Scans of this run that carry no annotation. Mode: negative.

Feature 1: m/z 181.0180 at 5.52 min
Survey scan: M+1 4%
[59.014:100] [99.006:1]

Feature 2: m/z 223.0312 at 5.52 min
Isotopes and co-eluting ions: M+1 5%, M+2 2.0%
[59.015:100]

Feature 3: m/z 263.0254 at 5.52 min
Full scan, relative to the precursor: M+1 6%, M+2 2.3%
[59.014:100] [99.005:4] [141.016:4] [147.069:1]

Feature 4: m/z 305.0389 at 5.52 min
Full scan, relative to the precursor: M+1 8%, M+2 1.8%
[59.015:100] [141.016:25]

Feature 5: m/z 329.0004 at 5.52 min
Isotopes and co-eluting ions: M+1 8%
[59.014:93] [141.016:100] [164.975:11] [246.975:5]

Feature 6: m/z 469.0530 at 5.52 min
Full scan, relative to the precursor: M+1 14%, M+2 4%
[59.014:10] [141.016:100] [223.018:4] [246.979:1]

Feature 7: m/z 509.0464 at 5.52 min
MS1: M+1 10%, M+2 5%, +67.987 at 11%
[59.014:8] [99.008:2] [141.016:100] [181.009:8]
[223.020:22] [246.979:16] [263.009:7] [305.020:4]
[327.003:1] [328.978:8] [345.020:2] [506.842:1]

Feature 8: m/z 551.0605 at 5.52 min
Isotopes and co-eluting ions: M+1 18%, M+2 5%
[59.015:4] [141.018:100] [223.018:25] [305.020:15]

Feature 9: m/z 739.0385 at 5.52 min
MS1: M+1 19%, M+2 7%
[141.016:12] [223.016:2] [246.986:3] [305.022:2]
[328.983:27] [410.987:100] [492.985:28] [574.990:18]
[656.995:3]

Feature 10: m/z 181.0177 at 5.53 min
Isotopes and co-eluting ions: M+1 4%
[59.016:100] [99.005:1]

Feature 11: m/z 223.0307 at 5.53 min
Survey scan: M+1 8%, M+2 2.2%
[59.015:100]

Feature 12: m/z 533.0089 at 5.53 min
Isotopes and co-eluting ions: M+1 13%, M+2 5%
[59.015:100] [94.979:1] [99.007:1] [113.998:1]
[141.021:12] [204.967:13] [218.008:6] [219.015:2]
[246.979:52] [247.748:1] [270.948:1] [286.971:63]
[299.989:1] [301.017:2] [328.791:1] [328.977:83]
[350.965:1] [352.951:2] [368.977:17] [382.012:2]
[383.016:2] [410.981:2]

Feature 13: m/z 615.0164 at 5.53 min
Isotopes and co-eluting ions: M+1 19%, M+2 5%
[59.014:5] [141.021:13] [203.026:2] [204.967:5]
[207.016:2] [218.010:2] [223.020:2] [246.206:2]
[246.977:23] [251.235:2] [286.973:40] [300.011:4]
[301.017:4] [305.014:2] [327.994:2] [328.975:100]
[368.974:92] [410.978:52] [434.949:5] [450.973:27]
[465.018:4] [532.970:5]

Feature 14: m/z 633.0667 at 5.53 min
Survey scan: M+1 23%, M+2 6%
[59.011:2] [141.016:100] [223.020:42] [305.022:84]
[328.982:1] [387.025:20] [469.014:1]

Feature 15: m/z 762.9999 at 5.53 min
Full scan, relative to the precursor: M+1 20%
[59.016:2] [99.009:1] [141.014:14] [144.972:1]
[170.042:1] [246.992:1] [328.985:11] [352.937:5]
[409.708:1] [410.984:38] [434.946:37] [491.899:1]
[492.985:19] [516.952:61] [540.892:1] [574.820:1]
[575.002:6] [598.960:100] [656.995:2] [658.847:2]
[680.957:27] [728.873:2]

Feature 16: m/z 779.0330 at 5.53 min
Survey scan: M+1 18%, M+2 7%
[59.018:7] [141.013:39] [142.014:7] [212.050:7]
[246.968:7] [328.985:28] [368.974:28] [410.984:73]
[434.946:28] [450.973:39] [465.018:14] [492.985:28]
[516.955:35] [532.973:100] [574.992:28] [596.950:7]
[598.963:44] [614.969:62] [657.016:14] [678.975:14]
[680.946:28] [696.999:21]

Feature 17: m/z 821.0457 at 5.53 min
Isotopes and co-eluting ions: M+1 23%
[141.018:7] [170.047:2] [246.988:2] [328.985:12]
[410.981:69] [414.733:2] [492.982:55] [574.989:100]
[615.000:2] [656.447:2] [656.987:61] [678.971:2]
[696.981:2] [738.992:15] [758.909:2]

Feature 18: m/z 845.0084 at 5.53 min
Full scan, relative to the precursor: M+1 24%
[59.015:7] [99.010:2] [141.013:28] [142.019:4]
[170.038:2] [223.012:2] [328.987:4] [352.940:2]
[361.271:2] [410.986:28] [434.943:9] [492.982:19]
[516.961:15] [574.982:32] [597.073:2] [598.956:69]
[599.283:2] [656.991:15] [680.954:100] [690.935:4]
[739.015:7] [762.933:33]

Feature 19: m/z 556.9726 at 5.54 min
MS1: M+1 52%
[59.012:2] [141.018:5] [188.938:2] [200.055:2]
[204.971:10] [218.010:2] [246.977:22] [270.934:20]
[286.968:62] [288.971:4] [310.931:21] [328.982:42]
[329.985:6] [330.986:14] [352.937:78] [368.972:100]
[370.983:4] [392.933:26] [412.986:4] [434.940:23]
[450.982:4] [474.934:9]

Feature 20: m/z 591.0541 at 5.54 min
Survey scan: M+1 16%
[59.012:15] [141.016:100] [170.044:3] [181.003:4]
[223.020:34] [246.985:4] [263.011:22] [286.971:4]
[305.022:29] [328.985:12] [345.015:27] [352.953:3]
[368.969:7] [387.028:4] [392.936:4] [410.986:3]
[427.008:3] [441.043:3] [506.812:4] [508.833:3]
[546.834:4] [588.857:3]

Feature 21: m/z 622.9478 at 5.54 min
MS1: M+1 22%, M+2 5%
[59.014:9] [99.005:1] [100.979:1] [141.018:10]
[142.024:1] [188.928:1] [270.953:1] [272.946:1]
[294.902:2] [314.975:1] [328.987:1] [352.937:5]
[354.960:1] [376.901:27] [378.923:1] [388.874:1]
[396.972:2] [398.875:1] [410.981:1] [434.943:7]
[458.904:100] [540.912:24]

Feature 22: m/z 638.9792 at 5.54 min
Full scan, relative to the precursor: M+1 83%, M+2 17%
[59.015:4] [141.018:6] [246.977:4] [270.944:4]
[286.975:10] [310.938:4] [328.982:35] [330.996:4]
[352.937:27] [368.969:27] [370.983:4] [376.896:6]
[392.936:19] [410.984:24] [412.992:13] [434.940:100]
[450.976:10] [458.910:10] [474.940:58] [516.945:13]
[540.915:6] [556.939:19]

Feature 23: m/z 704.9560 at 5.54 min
[59.015:8] [124.004:6] [141.016:20] [143.024:3]
[170.038:3] [328.985:3] [352.951:3] [376.904:14]
[392.936:6] [396.969:6] [398.872:3] [410.995:6]
[434.940:11] [458.901:61] [474.946:3] [478.970:3]
[518.963:3] [540.909:100] [556.919:3] [580.911:3]
[622.922:36] [642.833:3]

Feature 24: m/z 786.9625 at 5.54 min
[59.015:6] [141.014:25] [223.024:4] [376.918:2]
[458.919:8] [526.768:2] [540.905:40] [580.884:2]
[601.304:2] [618.986:2] [619.420:2] [620.956:2]
[622.106:2] [622.908:100] [636.939:2] [644.858:2]
[662.904:2] [683.159:2] [704.760:2] [704.917:41]
[724.830:4] [744.795:2]

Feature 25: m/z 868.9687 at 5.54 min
[59.011:11] [141.014:41] [170.044:6] [200.057:6]
[458.910:11] [540.915:17] [559.818:6] [622.919:52]
[682.811:6] [702.739:5] [703.921:6] [704.924:100]
[705.215:6] [708.151:5] [708.316:5] [714.936:5]
[724.925:6] [726.897:6] [762.875:6] [786.948:78]
[787.240:6] [807.050:6]

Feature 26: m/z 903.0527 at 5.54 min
[59.011:2] [141.016:9] [142.016:2] [144.970:2]
[170.040:4] [223.012:4] [328.967:4] [410.986:18]
[492.988:27] [574.992:69] [614.972:2] [622.870:2]
[632.778:2] [657.005:100] [657.236:2] [696.999:2]
[704.920:2] [738.988:62] [739.152:2] [786.929:4]
[818.883:2] [821.003:17]

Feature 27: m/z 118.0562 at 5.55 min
[56.012:17] [57.995:17] [59.007:17] [72.011:17]
[74.024:100] [100.930:20]

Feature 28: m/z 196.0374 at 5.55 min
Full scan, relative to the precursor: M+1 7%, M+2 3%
[59.015:6] [69.040:3] [75.007:9] [76.009:3]
[78.960:3] [79.958:100] [80.964:59] [82.957:3]
[84.026:3] [87.010:3] [89.020:3] [94.980:3]
[96.014:3] [106.983:3] [107.986:3] [108.991:3]
[113.992:3] [124.005:63] [128.080:3] [135.054:3]
[136.010:17] [166.018:33]

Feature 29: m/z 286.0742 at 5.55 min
[79.956:5] [80.966:3] [124.007:100] [136.007:1]
[166.014:5]

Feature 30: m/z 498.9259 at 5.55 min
[59.015:6] [141.018:12] [142.987:3] [158.040:3]
[170.044:6] [171.029:3] [188.946:6] [218.012:6]
[228.929:15] [270.951:6] [292.926:6] [294.890:6]
[310.933:100] [334.889:82] [352.937:9] [354.941:6]
[374.915:6] [392.933:41] [398.900:12] [400.873:9]
[416.893:15] [439.324:9]

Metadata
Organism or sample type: Haliotis discus hannai
Mass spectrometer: ABI Sciex 5600 TripleTOF
Material: hepatopancreas
Treatment: 31 °C acute heat for 3 hours
Acclimation: 30 °C for 62 days
Method: negative ion mode, HILIC
Sample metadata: chromatography: HILIC; Acquity UPLC BEH Amide (100 x 2.1mm, 1.7µm); heat exposure: group H exposure to 31°C for 3hours
Study: Metabolomics Adaptation of Juvenile Pacific Abalone Haliotis discus hannai to Heat Stress
